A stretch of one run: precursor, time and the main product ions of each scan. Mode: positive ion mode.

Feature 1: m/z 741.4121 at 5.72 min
strong (>30%): 115.088 136.077 198.127 226.118 254.250 295.163 520.279
medium (5-30%): 101.074 318.150 579.275

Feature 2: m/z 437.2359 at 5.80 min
strong (>30%): 437.234
medium (5-30%): 102.056 110.070 172.104 205.086 229.153 242.090 246.186 255.193 323.140

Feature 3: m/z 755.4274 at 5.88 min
strong (>30%): 115.089 136.076 226.119 295.165 503.249 520.277 521.280 607.306
medium (5-30%): 384.276 389.182

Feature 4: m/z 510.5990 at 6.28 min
strong (>30%): 84.045 102.056 136.076
medium (5-30%): 107.050 226.116 274.114 391.166 464.189 494.731 503.219

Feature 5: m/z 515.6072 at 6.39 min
strong (>30%): 84.046 102.055 135.117 136.077 414.175 424.171 446.180 481.210 486.201 503.217

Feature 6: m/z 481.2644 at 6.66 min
strong (>30%): 481.264
medium (5-30%): 93.069 128.037 130.091 140.173 172.099 183.150 211.141 254.105 265.186

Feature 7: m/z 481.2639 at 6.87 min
strong (>30%): 481.266
medium (5-30%): 131.081 172.100 190.129 201.124 269.215 304.106 330.144 361.074 479.283

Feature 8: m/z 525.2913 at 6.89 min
strong (>30%): 525.290
medium (5-30%): 101.019 172.097 180.101 249.119 313.179 315.200 357.228 359.079 391.661

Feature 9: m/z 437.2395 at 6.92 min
strong (>30%): 437.238
medium (5-30%): 90.977 116.078 130.086 225.129 226.108 243.132 318.127 379.209 402.227

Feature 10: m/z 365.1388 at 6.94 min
strong (>30%): 365.138
medium (5-30%): 101.060 105.032 110.075 243.110 250.011 280.042 347.169 357.089 363.248

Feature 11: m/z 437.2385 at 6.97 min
strong (>30%): 437.239
medium (5-30%): 109.026 140.098 172.097 182.049 208.113 223.013 223.117 233.102 380.318

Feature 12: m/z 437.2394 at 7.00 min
strong (>30%): 437.237
medium (5-30%): 113.075 122.074 128.982 140.071 141.001 145.004 211.146 296.977 435.234

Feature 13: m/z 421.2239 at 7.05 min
strong (>30%): 421.222
medium (5-30%): 88.049 99.010 113.094 164.793 267.120 271.129 316.035 349.198 392.196

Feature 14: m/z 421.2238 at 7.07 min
strong (>30%): 421.221
medium (5-30%): 130.087 158.100 204.140 213.051 220.045 241.222 255.071 333.381 419.291

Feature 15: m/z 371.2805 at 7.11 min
strong (>30%): 371.280
medium (5-30%): 95.099 113.012 132.089 151.091 171.111 231.100 237.183 273.189 348.247

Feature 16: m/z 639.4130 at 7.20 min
strong (>30%): 639.413
medium (5-30%): 156.077 261.043 301.139 363.180 363.249 365.143 523.338 569.323 637.430

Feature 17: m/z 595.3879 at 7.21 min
strong (>30%): 595.385
medium (5-30%): 301.150 302.148 319.225 365.137
weak (<5%): 233.074 315.192 318.258 319.165 333.207

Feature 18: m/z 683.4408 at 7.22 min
strong (>30%): 406.262 683.440
medium (5-30%): 122.033 301.136 315.212 357.234 371.166 401.219 580.853 681.186

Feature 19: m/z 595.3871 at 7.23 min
strong (>30%): 595.388
medium (5-30%): 88.077 156.080 301.144 315.191 319.225
weak (<5%): 46.911 320.223 525.297 531.314

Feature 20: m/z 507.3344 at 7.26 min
strong (>30%): 507.332
medium (5-30%): 172.098 421.224
weak (<5%): 129.102 158.081 164.918 266.327 271.084 381.195 480.250

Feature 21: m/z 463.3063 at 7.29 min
strong (>30%): 463.306
medium (5-30%): 186.092
weak (<5%): 111.044 127.109 156.073 203.088 215.086 263.208 397.208 461.240

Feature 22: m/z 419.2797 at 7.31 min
strong (>30%): 419.279
medium (5-30%): 83.012 164.923 199.931 238.980 290.738 301.178 335.293 384.417 417.263

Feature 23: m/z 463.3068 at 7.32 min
strong (>30%): 463.306
medium (5-30%): 123.019 163.116 317.808 335.180
weak (<5%): 186.116 191.032 227.110 259.119 265.139

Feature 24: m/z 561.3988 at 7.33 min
strong (>30%): 561.402
medium (5-30%): 164.918 172.096 270.152 293.261 315.194 319.228 327.239 333.243 441.894

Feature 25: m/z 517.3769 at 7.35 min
strong (>30%): 517.377
medium (5-30%): 84.046 137.070 172.100 219.094 240.080 241.087 301.143 342.229 392.145

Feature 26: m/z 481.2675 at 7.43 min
strong (>30%): 481.267
medium (5-30%): 164.084 166.041 172.095 175.082 214.039 215.061 271.313 345.247 346.245

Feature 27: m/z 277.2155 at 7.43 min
strong (>30%): 149.025
medium (5-30%): 73.967 93.125 105.070 119.062 150.029 151.123 167.041 178.077 275.278

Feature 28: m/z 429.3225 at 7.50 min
strong (>30%): 429.322
medium (5-30%): 311.296 312.299
weak (<5%): 171.003 172.097 176.130 249.069 311.349 324.326 427.299

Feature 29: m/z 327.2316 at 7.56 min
strong (>30%): 327.231
medium (5-30%): 83.087 97.102 130.997 191.101 259.174 262.993 282.282 307.235 325.212

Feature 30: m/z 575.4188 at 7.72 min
strong (>30%): 575.419
medium (5-30%): 172.098 459.291
weak (<5%): 181.112 210.094 214.031 297.246 363.204 458.010 572.329

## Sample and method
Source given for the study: environmental samples
Instrument: maXis
Preparation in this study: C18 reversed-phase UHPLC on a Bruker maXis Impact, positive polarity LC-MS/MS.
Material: bacterial isolate
Setting: cave
Project: Cave Bacteria Metabolic Profiling
